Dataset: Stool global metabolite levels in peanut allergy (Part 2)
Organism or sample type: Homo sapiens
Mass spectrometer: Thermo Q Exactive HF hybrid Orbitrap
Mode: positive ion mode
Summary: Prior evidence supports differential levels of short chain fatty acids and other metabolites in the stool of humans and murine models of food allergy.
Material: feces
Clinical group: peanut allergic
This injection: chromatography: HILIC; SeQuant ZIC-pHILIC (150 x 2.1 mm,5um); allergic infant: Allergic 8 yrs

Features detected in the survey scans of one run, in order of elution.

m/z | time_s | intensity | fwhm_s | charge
74.0608 | 1264 | 1.4e5 | 18 | -
169.0975 | 1300 | 1.6e5 | 97 | -
132.1133 | 1308 | 5.0e5 | 29 | 1
156.1135 | 1308 | 3.4e5 | 54 | -
146.9807 | 1308 | 3.0e5 | 134 | -
88.0763 | 1314 | 1.7e5 | 464 | -
234.0776 | 1337 | 1.7e5 | 51 | -
164.0672 | 1338 | 1.5e5 | 296 | 1
146.9806 | 1351 | 3.0e5 | 306 | -
99.0923 | 1355 | 1.5e5 | 42 | -
144.9823 | 1363 | 8.7e5 | 485 | -
234.0775 | 1363 | 1.8e5 | 33 | -
234.0776 | 1374 | 1.9e5 | 18 | -
234.0776 | 1388 | 1.7e5 | 5 | -
203.9559 | 1396 | 1.6e5 | 183 | -
137.9841 | 1397 | 5.4e5 | 401 | -
74.0608 | 1397 | 1.6e5 | 127 | -
169.0975 | 1398 | 1.4e5 | 64 | -
202.9218 | 1411 | 5.0e5 | 253 | -
152.1284 | 1411 | 4.2e5 | 406 | -
130.0978 | 1412 | 4.7e5 | 46 | -
96.9579 | 1424 | 1.4e5 | 266 | -
234.0776 | 1433 | 1.9e5 | 53 | -
181.1087 | 1436 | 2.0e5 | 32 | 1
147.1131 | 1448 | 1.4e5 | 64 | -
74.0608 | 1449 | 1.7e5 | 256 | -
97.9919 | 1458 | 6.8e5 | 291 | -
162.9294 | 1458 | 2.2e5 | 226 | -
213.0986 | 1458 | 2.1e5 | 224 | -
234.0776 | 1458 | 1.9e5 | 22 | -
203.9559 | 1467 | 1.6e5 | 42 | -
116.0710 | 1492 | 1.8e5 | 48 | -
143.0399 | 1501 | 1.4e5 | 70 | -
234.9182 | 1506 | 1.4e5 | 25 | -
181.1086 | 1538 | 5.9e5 | 70 | 1
116.0710 | 1562 | 1.6e5 | 76 | 1
180.0882 | 1575 | 6.7e5 | 49 | 1
116.0822 | 1576 | 1.6e5 | 35 | -
106.9720 | 1578 | 5.5e5 | 30 | -
105.0428 | 1578 | 3.7e5 | 31 | -
